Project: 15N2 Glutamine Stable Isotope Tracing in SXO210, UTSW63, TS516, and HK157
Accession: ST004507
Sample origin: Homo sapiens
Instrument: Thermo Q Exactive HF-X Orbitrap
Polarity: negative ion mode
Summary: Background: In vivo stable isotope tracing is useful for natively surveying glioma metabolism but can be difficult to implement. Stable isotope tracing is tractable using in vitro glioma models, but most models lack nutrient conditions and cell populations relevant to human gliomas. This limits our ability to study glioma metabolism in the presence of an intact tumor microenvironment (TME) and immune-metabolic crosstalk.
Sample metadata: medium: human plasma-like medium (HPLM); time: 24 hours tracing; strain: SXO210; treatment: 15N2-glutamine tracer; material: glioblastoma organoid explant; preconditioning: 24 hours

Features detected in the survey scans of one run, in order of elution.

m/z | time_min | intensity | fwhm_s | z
145.014 | 4.76 | 1.2e5 | 13 | -
132.057 | 4.76 | 1.1e5 | 5 | -
91.030 | 4.76 | 9.9e4 | 7 | -
94.964 | 4.76 | 9.6e4 | 21 | -
257.176 | 4.76 | 5.5e4 | 10 | -
307.166 | 4.76 | 4.9e4 | 16 | -
615.339 | 4.76 | 4.5e4 | 19 | -
84.951 | 4.77 | 1.7e5 | 10 | -
166.993 | 4.77 | 4.1e4 | 29 | -
74.962 | 4.77 | 3.8e4 | 17 | -
82.954 | 4.79 | 5.9e5 | 12 | -
151.061 | 4.79 | 1.9e5 | 12 | -
147.030 | 4.79 | 5.4e4 | 12 | -
74.033 | 4.79 | 3.9e4 | 55 | -
192.103 | 4.79 | 3.6e4 | 26 | -
93.046 | 4.81 | 2.3e5 | 9 | -
124.003 | 4.83 | 6.7e4 | 10 | -
145.087 | 4.83 | 5.9e4 | 13 | -
156.912 | 4.83 | 4.8e4 | 51 | -
79.957 | 4.87 | 9.2e4 | 63 | -
134.036 | 4.89 | 8.9e4 | 14 | -
112.971 | 4.89 | 7.6e4 | 12 | -
221.066 | 4.89 | 4.5e4 | 29 | -
139.051 | 4.89 | 4.3e4 | 16 | -
174.829 | 4.89 | 3.9e4 | 10 | -
212.093 | 4.89 | 3.6e4 | 93 | -
300.158 | 4.91 | 1.8e5 | 19 | 2
227.104 | 4.91 | 4.7e4 | 8 | -
119.046 | 4.95 | 1.1e5 | 12 | -
244.906 | 4.95 | 7.3e4 | 47 | -
134.895 | 4.95 | 5.6e4 | 8 | -
265.044 | 4.95 | 4.6e4 | 7 | -
238.870 | 4.95 | 4.6e4 | 43 | -
212.835 | 4.95 | 4.0e4 | 61 | -
237.871 | 4.95 | 3.9e4 | 30 | -
341.039 | 4.95 | 3.6e4 | 8 | -
601.323 | 4.97 | 5.0e5 | 15 | 1
325.065 | 4.97 | 8.7e4 | 13 | -
164.980 | 4.97 | 8.0e4 | 16 | -
526.165 | 4.97 | 7.8e4 | 13 | -
140.035 | 4.97 | 7.2e4 | 77 | -
240.871 | 4.97 | 5.7e4 | 49 | -
111.020 | 4.99 | 4.9e5 | 13 | -
279.039 | 4.99 | 4.5e5 | 9 | 1
309.101 | 4.99 | 2.1e5 | 11 | 1
403.197 | 4.99 | 1.3e5 | 13 | 1
152.035 | 4.99 | 4.7e4 | 26 | -
301.166 | 4.99 | 4.6e4 | 16 | -
200.056 | 4.99 | 4.3e4 | 15 | -
141.092 | 4.99 | 4.2e4 | 55 | -
101.080 | 4.99 | 4.0e4 | 9 | -
303.083 | 5.01 | 1.4e5 | 12 | -
232.979 | 5.01 | 1.1e5 | 7 | -
194.906 | 5.01 | 9.6e4 | 13 | -
94.998 | 5.01 | 8.2e4 | 23 | -
124.004 | 5.01 | 6.9e4 | 23 | -
174.828 | 5.01 | 5.1e4 | 8 | -
134.866 | 5.01 | 4.6e4 | 28 | -
127.051 | 5.01 | 4.4e4 | 37 | -
234.872 | 5.01 | 3.7e4 | 23 | -
83.025 | 5.03 | 5.0e5 | 9 | -
147.030 | 5.03 | 6.4e4 | 8 | -
144.066 | 5.03 | 5.7e4 | 14 | -
306.058 | 5.03 | 5.6e4 | 14 | -
115.015 | 5.03 | 4.9e4 | 33 | -
257.240 | 5.03 | 4.1e4 | 49 | -
136.040 | 5.05 | 4.5e4 | 79 | -
356.898 | 5.07 | 4.3e4 | 97 | -
255.237 | 5.07 | 4.1e4 | 14 | -
378.880 | 5.07 | 3.9e4 | 85 | -
340.924 | 5.09 | 9.1e4 | 64 | -
200.002 | 5.10 | 1.3e5 | 9 | -
135.060 | 5.10 | 9.7e4 | 9 | -
150.002 | 5.10 | 5.4e4 | 65 | -
139.051 | 5.10 | 4.8e4 | 64 | -
140.072 | 5.10 | 4.6e4 | 45 | -
293.052 | 5.12 | 1.9e5 | 8 | -
217.034 | 5.12 | 1.7e5 | 13 | -
192.990 | 5.12 | 1.2e5 | 10 | -
79.957 | 5.12 | 1.0e5 | 15 | -
220.009 | 5.12 | 9.8e4 | 10 | -
208.934 | 5.12 | 6.9e4 | 40 | -
254.990 | 5.12 | 5.5e4 | 14 | -
325.165 | 5.12 | 5.3e4 | 31 | -
294.982 | 5.12 | 4.8e4 | 15 | -
346.119 | 5.12 | 4.7e4 | 9 | -
157.013 | 5.14 | 4.0e5 | 10 | -
119.036 | 5.14 | 2.0e5 | 12 | -
92.025 | 5.14 | 2.0e5 | 13 | -
172.987 | 5.14 | 1.4e5 | 13 | -
171.008 | 5.14 | 8.6e4 | 9 | -
136.028 | 5.14 | 8.3e4 | 10 | -
239.016 | 5.14 | 7.4e4 | 14 | -
212.979 | 5.14 | 4.8e4 | 80 | -
233.008 | 5.14 | 4.6e4 | 7 | -
299.037 | 5.14 | 4.6e4 | 10 | -
309.025 | 5.14 | 4.1e4 | 7 | -
134.024 | 5.14 | 4.1e4 | 10 | -
587.307 | 5.16 | 3.2e5 | 10 | 1
293.150 | 5.16 | 9.5e4 | 7 | -
159.030 | 5.16 | 7.4e4 | 21 | -
148.051 | 5.16 | 5.5e4 | 27 | -
113.036 | 5.16 | 5.1e4 | 81 | -
279.009 | 5.16 | 3.8e4 | 12 | -
423.194 | 5.18 | 4.9e4 | 10 | -
180.989 | 5.18 | 4.0e4 | 60 | -
233.103 | 5.18 | 3.8e4 | 9 | -
97.029 | 5.20 | 5.9e4 | 49 | -
103.040 | 5.22 | 5.9e5 | 10 | -
198.963 | 5.22 | 4.9e4 | 30 | -
290.161 | 5.22 | 4.0e4 | 6 | -
180.952 | 5.24 | 9.1e4 | 50 | -
362.906 | 5.24 | 4.6e4 | 42 | -
165.041 | 5.26 | 2.2e5 | 21 | -
155.071 | 5.26 | 4.3e4 | 22 | -
400.197 | 5.28 | 1.2e5 | 9 | -
179.014 | 5.28 | 5.3e4 | 62 | -
121.031 | 5.30 | 4.3e5 | 6 | 1
232.925 | 5.30 | 2.4e5 | 8 | -
196.065 | 5.30 | 1.7e5 | 12 | -
147.029 | 5.30 | 5.2e4 | 7 | -
87.010 | 5.30 | 4.7e4 | 13 | -
79.957 | 5.32 | 9.1e4 | 14 | -
107.036 | 5.32 | 7.7e4 | 30 | -
118.041 | 5.32 | 6.0e4 | 21 | -
130.041 | 5.32 | 5.5e4 | 21 | -
107.025 | 5.32 | 5.1e4 | 23 | -
154.966 | 5.32 | 4.4e4 | 38 | -
105.046 | 5.32 | 4.3e4 | 15 | -
151.051 | 5.32 | 3.8e4 | 27 | -
109.041 | 5.34 | 2.6e5 | 30 | -
243.160 | 5.34 | 1.3e5 | 12 | -
91.030 | 5.34 | 1.1e5 | 12 | -
272.097 | 5.34 | 8.6e4 | 57 | -
112.015 | 5.34 | 4.0e4 | 28 | -
573.292 | 5.36 | 1.8e5 | 10 | 1
165.058 | 5.38 | 8.0e4 | 27 | -
254.961 | 5.38 | 3.6e4 | 16 | -
105.019 | 5.40 | 8.1e4 | 66 | -
124.004 | 5.40 | 7.2e4 | 13 | -
286.953 | 5.40 | 5.1e4 | 64 | -
125.035 | 5.40 | 4.8e4 | 50 | -
369.995 | 5.40 | 4.0e4 | 41 | -
248.057 | 5.41 | 1.5e5 | 70 | -
112.040 | 5.41 | 6.3e4 | 71 | -
147.030 | 5.41 | 6.1e4 | 14 | -
389.182 | 5.41 | 5.0e4 | 13 | -
141.018 | 5.43 | 1.1e5 | 9 | -
172.098 | 5.43 | 7.3e4 | 14 | -
93.009 | 5.43 | 6.4e4 | 47 | -
124.051 | 5.43 | 6.2e4 | 3 | -
280.957 | 5.43 | 4.7e4 | 51 | -
157.006 | 5.45 | 4.8e4 | 106 | -
179.035 | 5.45 | 4.2e4 | 59 | -
167.836 | 5.45 | 3.7e4 | 22 | -
114.980 | 5.47 | 6.7e4 | 64 | -
479.301 | 5.47 | 3.8e4 | 12 | -
168.033 | 5.49 | 3.8e4 | 9 | -
196.065 | 5.51 | 1.4e5 | 5 | -
270.942 | 5.51 | 6.2e4 | 49 | -
174.827 | 5.51 | 5.8e4 | 37 | -
326.909 | 5.51 | 4.3e4 | 38 | -
165.059 | 5.53 | 5.5e4 | 19 | -
94.998 | 5.53 | 3.9e4 | 22 | -
102.056 | 5.55 | 8.6e4 | 67 | -
368.919 | 5.55 | 6.6e4 | 29 | -
260.880 | 5.55 | 5.0e4 | 36 | -
221.025 | 5.55 | 4.7e4 | 36 | -
178.934 | 5.55 | 4.3e4 | 76 | -
260.186 | 5.57 | 1.1e5 | 12 | -
207.051 | 5.57 | 9.1e4 | 137 | -
90.010 | 5.57 | 6.3e4 | 9 | -
187.061 | 5.59 | 7.5e4 | 13 | -
79.957 | 5.59 | 7.2e4 | 23 | -
101.080 | 5.59 | 5.7e4 | 46 | -
141.013 | 5.59 | 4.8e4 | 33 | -
165.015 | 5.59 | 4.3e4 | 21 | -
238.911 | 5.59 | 3.8e4 | 39 | -
137.996 | 5.61 | 1.4e5 | 73 | -
174.829 | 5.61 | 1.2e5 | 33 | -
124.004 | 5.61 | 7.6e4 | 15 | -
299.935 | 5.61 | 4.8e4 | 7 | -
342.883 | 5.61 | 4.5e4 | 35 | -
222.030 | 5.61 | 4.2e4 | 9 | -
204.970 | 5.63 | 1.5e5 | 43 | -
246.075 | 5.63 | 1.3e5 | 10 | -
178.051 | 5.63 | 1.2e5 | 12 | -
119.059 | 5.63 | 1.2e5 | 21 | -
264.031 | 5.63 | 5.6e4 | 31 | -
147.030 | 5.63 | 5.1e4 | 12 | -
256.155 | 5.63 | 4.4e4 | 13 | -
232.925 | 5.65 | 1.8e5 | 5 | -
158.970 | 5.67 | 1.2e5 | 71 | -
172.832 | 5.67 | 1.0e5 | 33 | -
196.983 | 5.67 | 9.1e4 | 39 | -
236.918 | 5.67 | 9.0e4 | 42 | -
134.036 | 5.67 | 8.6e4 | 17 | -
165.021 | 5.67 | 7.6e4 | 8 | -
559.276 | 5.67 | 6.4e4 | 10 | -
145.052 | 5.67 | 5.8e4 | 9 | -
